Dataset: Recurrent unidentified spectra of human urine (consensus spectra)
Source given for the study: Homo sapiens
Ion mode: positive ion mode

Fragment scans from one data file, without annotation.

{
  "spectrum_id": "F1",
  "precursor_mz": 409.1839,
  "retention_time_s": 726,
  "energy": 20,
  "peaks": {"69.070": 1, "76.047": 2, "92.106": 1, "208.016": 1, "233.116": 2, "247.004": 2, "274.999": 3, "284.341": 1, "293.010": 4, "305.010": 2, "363.032": 2, "368.093": 1, "368.902": 1, "373.427": 1, "399.712": 1, "409.184": 100}
}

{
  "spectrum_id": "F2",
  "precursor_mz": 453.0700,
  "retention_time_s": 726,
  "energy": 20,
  "peaks": {"151.075": 3, "177.055": 45, "217.086": 7, "277.052": 4, "277.107": 13, "277.141": 8, "295.085": 6, "319.086": 14, "357.125": 3, "389.056": 10, "393.087": 20, "405.958": 3, "407.066": 12, "407.101": 3, "425.076": 85, "434.279": 3, "443.086": 100, "453.071": 28}
}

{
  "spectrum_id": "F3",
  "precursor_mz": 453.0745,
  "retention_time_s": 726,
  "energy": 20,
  "peaks": {"92.039": 5, "96.979": 5, "170.048": 4, "177.055": 43, "178.228": 18, "185.149": 5, "191.965": 4, "239.148": 7, "277.073": 4, "277.106": 7, "277.142": 8, "295.085": 8, "319.086": 17, "371.431": 4, "389.054": 7, "393.085": 25, "397.343": 4, "407.066": 8, "425.076": 78, "437.430": 5, "443.086": 100, "453.071": 24}
}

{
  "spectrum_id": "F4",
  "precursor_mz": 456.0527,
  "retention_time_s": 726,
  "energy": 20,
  "peaks": {"61.040": 6, "130.065": 5, "158.988": 9, "223.867": 5, "224.999": 22, "252.993": 41, "262.143": 6, "280.008": 9, "280.090": 6, "280.119": 9, "280.988": 5, "281.035": 13, "298.019": 8, "298.999": 85, "316.041": 10, "322.019": 9, "340.043": 100, "368.024": 57, "396.018": 5, "414.029": 33, "435.703": 5, "456.051": 58}
}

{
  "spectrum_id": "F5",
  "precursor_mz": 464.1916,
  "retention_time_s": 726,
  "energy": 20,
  "peaks": {"213.091": 100, "235.133": 2, "321.138": 3, "339.120": 2, "402.914": 2}
}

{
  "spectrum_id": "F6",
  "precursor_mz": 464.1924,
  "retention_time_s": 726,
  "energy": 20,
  "peaks": {"177.055": 2, "213.092": 100}
}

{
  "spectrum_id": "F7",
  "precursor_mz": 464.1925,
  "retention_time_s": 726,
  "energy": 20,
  "peaks": {"153.859": 2, "177.056": 2, "213.091": 100, "425.088": 2, "441.017": 2}
}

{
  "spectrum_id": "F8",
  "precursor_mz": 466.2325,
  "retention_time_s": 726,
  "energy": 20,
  "peaks": {"50.016": 2, "50.050": 2, "52.043": 3, "78.001": 2, "160.903": 3, "163.023": 2, "185.055": 3, "202.083": 100, "243.955": 2, "256.130": 9, "264.153": 3, "265.155": 29, "273.157": 7, "301.151": 54, "343.291": 3, "347.803": 3, "398.299": 3, "403.199": 4, "463.921": 3}
}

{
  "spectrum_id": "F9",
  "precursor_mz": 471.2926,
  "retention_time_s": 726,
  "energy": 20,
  "peaks": {"69.058": 1, "74.081": 1, "114.066": 7, "145.121": 1, "163.926": 1, "177.054": 4, "178.227": 6, "229.130": 51, "277.107": 2, "295.151": 9, "295.202": 4, "302.301": 2, "308.736": 2, "312.199": 2, "313.341": 3, "340.198": 3, "361.346": 3, "372.951": 3, "374.843": 2, "427.185": 4, "471.293": 100}
}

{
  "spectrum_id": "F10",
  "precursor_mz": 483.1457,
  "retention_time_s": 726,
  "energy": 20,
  "peaks": {"71.911": 3, "77.904": 2, "130.065": 2, "167.088": 2, "206.870": 2, "261.210": 3, "274.294": 2, "278.835": 3, "298.140": 3, "307.115": 73, "307.163": 21, "312.173": 3, "423.509": 4, "428.034": 3, "429.006": 3, "457.882": 3, "469.570": 3, "483.147": 100}
}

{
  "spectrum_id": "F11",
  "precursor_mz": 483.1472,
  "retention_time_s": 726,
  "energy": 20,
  "peaks": {"52.076": 2, "91.011": 3, "137.025": 3, "178.226": 5, "239.804": 3, "307.116": 10, "307.162": 4, "440.160": 1, "445.468": 2, "476.810": 3, "483.147": 100}
}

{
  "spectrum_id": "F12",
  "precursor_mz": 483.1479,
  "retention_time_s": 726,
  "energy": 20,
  "peaks": {"88.948": 2, "114.066": 3, "135.849": 3, "138.836": 2, "151.175": 2, "178.229": 8, "307.095": 4, "307.116": 85, "307.164": 22, "393.170": 2, "460.700": 3, "474.130": 2, "475.405": 3, "483.148": 100}
}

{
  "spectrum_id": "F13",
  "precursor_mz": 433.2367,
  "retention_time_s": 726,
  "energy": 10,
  "peaks": {"433.237": 100}
}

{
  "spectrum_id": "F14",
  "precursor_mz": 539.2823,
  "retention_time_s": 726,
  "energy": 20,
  "peaks": {"141.851": 2, "186.814": 4, "191.203": 4, "195.033": 4, "215.827": 3, "220.108": 61, "230.258": 4, "235.155": 29, "263.150": 100, "297.902": 4, "298.901": 2, "331.375": 4, "367.700": 3, "376.234": 64, "396.223": 6, "444.494": 4, "468.066": 4, "477.281": 10, "495.292": 58}
}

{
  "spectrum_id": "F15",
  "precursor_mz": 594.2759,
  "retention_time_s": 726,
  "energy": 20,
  "peaks": {"101.938": 3, "151.071": 2, "153.128": 2, "239.083": 3, "258.052": 3, "262.198": 2, "321.124": 3, "322.993": 3, "418.151": 3, "418.246": 9, "428.444": 3, "459.510": 3, "516.744": 3, "529.148": 3, "536.213": 3, "571.134": 3, "594.277": 100}
}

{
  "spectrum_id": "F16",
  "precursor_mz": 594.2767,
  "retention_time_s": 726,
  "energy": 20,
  "peaks": {"65.083": 3, "86.102": 3, "117.063": 2, "132.997": 3, "147.879": 3, "167.973": 4, "178.227": 5, "238.287": 2, "351.340": 3, "377.291": 3, "378.077": 3, "418.246": 9, "423.362": 2, "429.515": 3, "476.065": 3, "497.602": 3, "594.277": 100}
}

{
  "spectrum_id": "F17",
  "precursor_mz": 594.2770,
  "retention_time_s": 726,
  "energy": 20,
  "peaks": {"56.958": 3, "63.916": 3, "77.896": 3, "100.130": 3, "158.017": 4, "163.806": 3, "177.054": 3, "190.891": 2, "207.974": 3, "265.824": 4, "267.868": 4, "272.154": 3, "291.899": 3, "358.203": 3, "418.245": 11, "457.157": 3, "460.280": 3, "478.194": 4, "541.201": 4, "543.463": 3, "570.853": 3, "594.278": 100}
}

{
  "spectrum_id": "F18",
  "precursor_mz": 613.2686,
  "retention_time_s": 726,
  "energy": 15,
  "peaks": {"437.236": 44, "613.268": 100}
}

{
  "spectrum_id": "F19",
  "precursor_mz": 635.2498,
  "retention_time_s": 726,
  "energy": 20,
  "peaks": {"77.009": 3, "93.095": 3, "133.032": 3, "144.911": 3, "173.868": 3, "184.964": 3, "255.225": 3, "266.000": 3, "328.009": 3, "449.533": 2, "477.179": 4, "501.435": 2, "612.201": 2, "635.249": 100}
}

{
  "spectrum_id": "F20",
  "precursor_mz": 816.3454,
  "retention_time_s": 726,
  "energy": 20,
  "peaks": {"63.902": 2, "92.072": 3, "115.045": 3, "153.177": 2, "177.970": 3, "234.851": 3, "286.309": 3, "290.005": 3, "347.912": 3, "349.711": 3, "437.201": 4, "437.236": 100, "486.953": 3, "489.558": 3, "497.326": 3, "518.098": 3, "591.042": 3, "606.810": 3, "617.001": 4, "686.626": 3}
}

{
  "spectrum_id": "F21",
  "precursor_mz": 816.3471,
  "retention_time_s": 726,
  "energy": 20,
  "peaks": {"62.016": 4, "153.128": 3, "193.814": 4, "231.180": 3, "408.034": 3, "437.201": 4, "437.236": 100, "468.308": 3, "522.115": 4, "568.699": 3, "570.071": 3, "754.794": 4, "770.320": 3, "785.880": 3}
}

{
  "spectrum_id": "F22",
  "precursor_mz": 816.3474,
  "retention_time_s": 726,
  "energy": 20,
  "peaks": {"113.975": 3, "133.901": 2, "143.825": 3, "222.164": 3, "243.952": 3, "268.318": 2, "327.093": 4, "376.216": 3, "430.024": 3, "437.236": 100, "438.804": 3, "449.410": 3, "566.641": 3, "613.270": 5, "624.077": 3, "694.269": 3, "739.010": 3, "775.534": 3}
}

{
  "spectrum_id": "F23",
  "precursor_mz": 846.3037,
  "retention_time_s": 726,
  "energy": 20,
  "peaks": {"67.015": 2, "101.873": 2, "102.949": 2, "114.066": 100, "291.679": 4, "352.095": 4, "391.795": 4, "432.133": 8, "459.170": 5, "477.181": 5, "483.706": 4, "565.325": 3, "607.854": 4, "608.167": 7, "653.387": 5, "762.018": 4}
}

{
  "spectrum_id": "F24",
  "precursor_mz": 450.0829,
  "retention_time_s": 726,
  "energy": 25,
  "peaks": {"187.003": 30, "205.014": 16, "214.998": 31, "232.028": 6, "233.008": 56, "250.039": 13, "260.023": 10, "268.049": 8, "274.039": 39, "275.020": 20, "286.039": 11, "292.011": 7, "292.048": 26, "293.010": 22, "293.031": 7, "302.034": 79, "328.049": 9, "330.029": 100, "333.005": 7, "348.040": 12, "372.040": 11, "390.050": 6}
}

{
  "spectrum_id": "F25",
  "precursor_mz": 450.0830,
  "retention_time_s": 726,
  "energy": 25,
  "peaks": {"187.003": 16, "205.014": 10, "207.014": 10, "214.998": 17, "233.009": 29, "274.039": 21, "275.000": 17, "278.995": 20, "292.012": 11, "292.048": 20, "293.010": 100, "302.034": 45, "305.011": 26, "321.005": 20, "330.029": 63, "333.006": 20, "347.022": 11, "349.000": 19, "351.017": 20, "363.017": 17, "391.011": 10, "409.023": 24}
}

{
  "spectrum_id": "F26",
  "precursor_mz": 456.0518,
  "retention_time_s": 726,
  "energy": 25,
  "peaks": {"125.161": 6, "130.065": 21, "158.987": 10, "176.070": 11, "192.961": 8, "210.972": 22, "224.999": 59, "252.993": 55, "262.144": 10, "263.025": 8, "272.051": 12, "280.008": 19, "280.119": 9, "281.035": 17, "298.019": 20, "298.999": 73, "340.043": 100, "347.174": 6, "347.236": 7, "368.024": 54, "371.848": 7, "414.030": 17}
}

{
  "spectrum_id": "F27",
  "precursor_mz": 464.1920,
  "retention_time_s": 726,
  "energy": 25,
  "peaks": {"213.091": 100, "288.123": 4, "361.061": 2, "441.017": 4}
}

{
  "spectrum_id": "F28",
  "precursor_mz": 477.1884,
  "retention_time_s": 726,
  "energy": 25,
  "peaks": {"128.849": 4, "135.966": 2, "172.962": 4, "177.055": 5, "178.215": 6, "182.097": 100, "206.990": 3, "247.074": 3, "254.116": 2, "301.076": 3, "301.105": 8, "301.157": 4, "311.153": 5, "314.740": 2, "315.837": 4, "324.121": 4, "352.229": 4, "356.851": 4, "388.705": 4, "422.140": 3, "428.307": 3, "477.189": 6}
}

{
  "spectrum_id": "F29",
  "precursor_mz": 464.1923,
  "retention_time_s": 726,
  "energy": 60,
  "peaks": {"89.968": 4, "130.065": 7, "134.018": 4, "152.062": 5, "153.070": 32, "167.110": 3, "181.065": 35, "198.067": 6, "213.091": 100, "276.259": 4, "297.914": 4, "330.172": 4, "428.334": 5}
}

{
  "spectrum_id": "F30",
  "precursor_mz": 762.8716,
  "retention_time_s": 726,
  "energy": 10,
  "peaks": {"70.065": 7, "126.986": 6, "153.145": 6, "182.053": 7, "203.103": 11, "207.115": 6, "254.150": 14, "274.332": 7, "300.156": 79, "301.159": 8, "367.198": 13, "424.219": 85, "425.222": 9, "436.440": 7, "470.227": 13, "521.273": 18, "567.278": 13, "587.094": 7, "620.519": 5, "632.954": 6, "662.325": 7, "762.872": 100}
}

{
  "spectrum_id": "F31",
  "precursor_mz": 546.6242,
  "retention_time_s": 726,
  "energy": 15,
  "peaks": {"74.046": 3, "95.072": 3, "106.970": 4, "122.843": 3, "176.071": 65, "283.060": 41, "315.778": 3, "333.126": 4, "370.132": 3, "371.048": 5, "371.076": 100, "371.104": 5, "371.135": 4, "372.037": 4, "389.080": 4, "390.049": 27, "398.834": 4, "418.931": 3, "441.255": 4, "441.387": 3, "481.812": 3, "508.592": 3}
}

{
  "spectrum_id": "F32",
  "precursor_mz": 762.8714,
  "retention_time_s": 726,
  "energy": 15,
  "peaks": {"70.065": 11, "178.228": 12, "203.103": 11, "206.193": 6, "254.151": 12, "268.130": 7, "280.922": 7, "300.156": 100, "301.159": 10, "357.178": 8, "367.198": 8, "424.220": 83, "425.224": 11, "470.226": 13, "521.271": 29, "521.625": 7, "539.591": 7, "567.277": 17, "662.325": 9, "691.340": 9, "694.484": 6, "762.865": 11}
}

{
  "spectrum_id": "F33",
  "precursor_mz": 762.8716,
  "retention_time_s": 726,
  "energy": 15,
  "peaks": {"70.065": 16, "203.103": 11, "254.151": 10, "268.129": 6, "300.156": 100, "301.159": 10, "316.150": 3, "357.178": 5, "367.199": 12, "396.226": 3, "424.220": 67, "425.223": 14, "470.225": 13, "521.273": 18, "522.277": 5, "567.278": 13, "568.278": 4, "613.297": 4, "691.345": 3, "754.367": 2, "762.872": 7}
}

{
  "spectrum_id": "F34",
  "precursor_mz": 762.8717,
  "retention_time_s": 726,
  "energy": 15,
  "peaks": {"70.065": 12, "203.103": 9, "254.150": 12, "268.129": 10, "272.065": 4, "273.098": 4, "300.156": 100, "301.159": 12, "367.198": 8, "367.910": 3, "383.918": 4, "412.033": 4, "424.220": 72, "425.224": 12, "470.226": 13, "521.271": 22, "522.274": 5, "546.054": 3, "567.277": 14, "740.250": 3, "749.427": 3, "762.871": 7}
}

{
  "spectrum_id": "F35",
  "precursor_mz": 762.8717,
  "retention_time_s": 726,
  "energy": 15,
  "peaks": {"70.065": 16, "178.227": 8, "203.103": 11, "254.151": 8, "255.154": 3, "268.130": 5, "300.156": 100, "301.159": 14, "357.177": 6, "367.198": 13, "424.220": 68, "425.224": 15, "470.226": 14, "471.229": 3, "521.273": 20, "522.277": 5, "567.278": 13, "568.282": 4, "661.826": 3, "691.343": 6, "754.364": 3, "762.872": 8}
}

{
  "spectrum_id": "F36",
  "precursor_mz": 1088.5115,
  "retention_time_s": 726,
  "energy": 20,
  "peaks": {"70.065": 3, "100.936": 2, "116.070": 5, "171.077": 4, "173.092": 3, "198.052": 2, "286.140": 100, "287.143": 10, "357.178": 3, "399.191": 2, "539.882": 2, "579.494": 2, "867.303": 2, "880.654": 2, "902.981": 2}
}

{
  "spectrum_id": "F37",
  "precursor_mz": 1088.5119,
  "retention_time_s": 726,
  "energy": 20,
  "peaks": {"70.065": 3, "116.071": 5, "171.077": 4, "173.092": 4, "286.140": 100, "287.144": 9, "357.177": 5, "414.199": 2}
}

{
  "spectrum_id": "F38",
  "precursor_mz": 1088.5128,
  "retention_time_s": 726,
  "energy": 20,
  "peaks": {"70.065": 3, "103.876": 2, "116.071": 5, "171.077": 4, "173.092": 3, "176.175": 2, "177.055": 2, "286.140": 100, "286.276": 2, "287.143": 5, "325.103": 2, "357.177": 6, "393.286": 2, "398.947": 2, "414.198": 2, "421.932": 2, "481.115": 2, "517.701": 2, "543.705": 2, "581.641": 2, "1028.560": 2, "1079.600": 2}
}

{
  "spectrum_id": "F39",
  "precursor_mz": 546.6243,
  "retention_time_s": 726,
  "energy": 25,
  "peaks": {"54.080": 4, "106.871": 4, "130.065": 13, "176.071": 100, "177.074": 9, "195.044": 39, "204.049": 8, "213.024": 7, "220.033": 4, "225.761": 4, "283.060": 13, "302.034": 5, "319.034": 4, "328.050": 4, "330.029": 17, "348.039": 4, "370.127": 6, "370.160": 4, "389.081": 9, "390.050": 17, "396.067": 4, "408.062": 6}
}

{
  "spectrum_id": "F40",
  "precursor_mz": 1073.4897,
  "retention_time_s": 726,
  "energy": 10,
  "peaks": {"67.962": 2, "189.087": 100, "190.091": 7, "260.124": 2, "404.712": 2, "494.134": 2, "521.844": 2, "689.577": 2, "825.125": 2}
}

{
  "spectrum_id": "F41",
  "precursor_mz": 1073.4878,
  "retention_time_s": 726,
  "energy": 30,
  "peaks": {"84.081": 2, "86.060": 24, "120.081": 4, "167.034": 2, "186.077": 2, "189.087": 100, "190.091": 6, "204.087": 4, "258.109": 3, "274.092": 8, "354.142": 3, "429.174": 2, "472.219": 2}
}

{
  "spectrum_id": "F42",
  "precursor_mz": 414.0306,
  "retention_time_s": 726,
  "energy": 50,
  "peaks": {"53.054": 4, "71.013": 5, "85.028": 4, "107.049": 4, "116.966": 6, "130.065": 100, "132.081": 5, "152.966": 28, "154.982": 8, "164.966": 5, "170.977": 4, "176.070": 4, "176.966": 6, "182.977": 22, "192.961": 6, "194.976": 12, "210.971": 6, "213.080": 5, "230.755": 3, "238.107": 5, "254.029": 28, "294.025": 4}
}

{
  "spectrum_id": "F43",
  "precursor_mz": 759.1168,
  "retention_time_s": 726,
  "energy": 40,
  "peaks": {"57.940": 3, "70.065": 4, "86.096": 3, "130.065": 18, "147.830": 3, "182.832": 3, "191.995": 5, "205.003": 15, "206.011": 100, "219.990": 12, "231.990": 3, "232.998": 51, "250.001": 6, "251.009": 45, "261.004": 6, "292.012": 4, "317.059": 10, "319.074": 14, "363.064": 45, "441.339": 3, "600.792": 3, "731.013": 3}
}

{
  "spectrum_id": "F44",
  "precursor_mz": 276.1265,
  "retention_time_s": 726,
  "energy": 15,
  "peaks": {"135.081": 4, "136.076": 4, "153.091": 2, "154.086": 27, "163.075": 12, "171.048": 6, "181.086": 20, "185.063": 4, "199.096": 15, "213.058": 6, "231.069": 5, "241.089": 10, "253.038": 10, "259.100": 100, "271.049": 5, "276.124": 53}
}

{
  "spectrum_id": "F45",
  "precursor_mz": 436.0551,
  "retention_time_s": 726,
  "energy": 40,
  "peaks": {"84.960": 13, "102.970": 6, "130.065": 9, "144.981": 6, "162.991": 4, "163.030": 4, "188.038": 12, "205.040": 4, "206.049": 26, "216.033": 5, "230.035": 7, "232.028": 23, "234.043": 7, "250.038": 100, "260.023": 12, "266.049": 4, "268.049": 36, "274.038": 7, "292.049": 6, "296.082": 6, "302.033": 9, "331.165": 5}
}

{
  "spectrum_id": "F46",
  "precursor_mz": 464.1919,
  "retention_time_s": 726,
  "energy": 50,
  "peaks": {"145.029": 2, "153.070": 5, "178.226": 3, "181.065": 11, "198.068": 2, "213.091": 100, "243.018": 3}
}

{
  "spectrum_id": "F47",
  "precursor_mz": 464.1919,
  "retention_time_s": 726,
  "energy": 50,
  "peaks": {"145.029": 3, "153.070": 5, "177.073": 2, "181.065": 12, "198.068": 3, "208.914": 2, "213.091": 100, "303.127": 3, "317.272": 2, "335.792": 2, "447.223": 2, "457.912": 2}
}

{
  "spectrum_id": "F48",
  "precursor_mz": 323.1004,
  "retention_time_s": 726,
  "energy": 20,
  "peaks": {"167.082": 2, "233.070": 6, "251.081": 2, "277.097": 100}
}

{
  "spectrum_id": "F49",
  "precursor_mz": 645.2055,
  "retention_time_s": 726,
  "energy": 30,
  "peaks": {"249.042": 2, "381.118": 2, "425.147": 7, "469.173": 100}
}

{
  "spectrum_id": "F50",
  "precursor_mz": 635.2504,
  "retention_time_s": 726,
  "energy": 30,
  "peaks": {"67.896": 3, "89.998": 4, "130.065": 3, "196.984": 4, "205.128": 3, "236.025": 5, "259.075": 4, "268.113": 5, "294.061": 5, "347.059": 5, "383.267": 5, "399.149": 6, "401.416": 4, "410.436": 5, "437.235": 7, "453.891": 3, "460.036": 5, "522.167": 4, "568.842": 5, "606.976": 4, "623.089": 5, "635.249": 100}
}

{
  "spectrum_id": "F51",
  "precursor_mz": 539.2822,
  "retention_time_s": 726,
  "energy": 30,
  "peaks": {"98.096": 3, "110.071": 5, "136.087": 3, "164.082": 3, "178.228": 4, "187.162": 2, "220.108": 100, "235.155": 70, "263.150": 73, "263.174": 3, "277.167": 5, "327.706": 3, "331.006": 3, "350.431": 3, "376.235": 11, "383.654": 3, "396.224": 6, "495.288": 3, "498.887": 2, "516.329": 3, "531.397": 2}
}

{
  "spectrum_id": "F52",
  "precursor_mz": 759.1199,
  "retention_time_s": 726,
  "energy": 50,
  "peaks": {"65.999": 2, "70.065": 5, "89.999": 4, "130.065": 36, "177.823": 3, "191.995": 5, "205.003": 34, "206.011": 100, "219.990": 16, "232.998": 21, "251.009": 23, "259.209": 4, "261.004": 4, "273.958": 3, "317.058": 6, "319.073": 5, "335.976": 4, "363.063": 4, "390.455": 4, "537.586": 3, "570.377": 3}
}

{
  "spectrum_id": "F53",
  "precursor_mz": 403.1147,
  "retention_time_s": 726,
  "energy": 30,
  "peaks": {"199.087": 8, "209.128": 3, "227.082": 100, "259.086": 3, "277.716": 2, "278.848": 2}
}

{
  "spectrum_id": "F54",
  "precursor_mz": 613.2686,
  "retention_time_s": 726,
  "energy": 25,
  "peaks": {"437.236": 100, "613.268": 9}
}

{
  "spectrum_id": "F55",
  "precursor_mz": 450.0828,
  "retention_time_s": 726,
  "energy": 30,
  "peaks": {"130.065": 10, "184.084": 10, "187.003": 57, "205.014": 36, "214.998": 30, "232.028": 22, "233.008": 54, "250.039": 61, "256.028": 15, "260.023": 14, "268.050": 19, "274.039": 71, "274.107": 15, "274.144": 12, "275.019": 7, "286.039": 12, "292.048": 45, "293.010": 40, "302.034": 100, "305.011": 11, "330.029": 61, "348.039": 8}
}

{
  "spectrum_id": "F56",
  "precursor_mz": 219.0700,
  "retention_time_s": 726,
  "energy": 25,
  "peaks": {"126.044": 4, "139.052": 14, "146.041": 30, "152.059": 2, "155.046": 2, "159.049": 24, "161.065": 22, "168.054": 56, "177.044": 2, "181.062": 24, "190.067": 100, "219.070": 24}
}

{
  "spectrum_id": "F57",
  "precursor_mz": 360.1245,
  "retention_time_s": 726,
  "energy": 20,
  "peaks": {"201.124": 5, "213.124": 4, "217.134": 4, "227.176": 2, "245.129": 3, "280.167": 64, "336.894": 1, "360.124": 100}
}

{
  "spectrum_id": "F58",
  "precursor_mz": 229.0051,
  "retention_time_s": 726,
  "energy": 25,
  "peaks": {"81.070": 2, "95.086": 3, "109.101": 3, "115.982": 3, "130.065": 4, "133.101": 2, "140.978": 5, "147.117": 3, "151.039": 3, "158.988": 100, "168.973": 8, "182.999": 10, "186.983": 15, "200.919": 3, "201.010": 49, "206.011": 12}
}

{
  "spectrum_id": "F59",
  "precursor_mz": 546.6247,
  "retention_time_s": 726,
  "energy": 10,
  "peaks": {"176.071": 27, "283.060": 6, "371.077": 100, "390.050": 5}
}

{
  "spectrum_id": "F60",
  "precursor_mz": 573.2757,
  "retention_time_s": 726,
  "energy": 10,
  "peaks": {"89.060": 4, "133.086": 7, "177.112": 4, "415.254": 100, "416.257": 3, "573.276": 4}
}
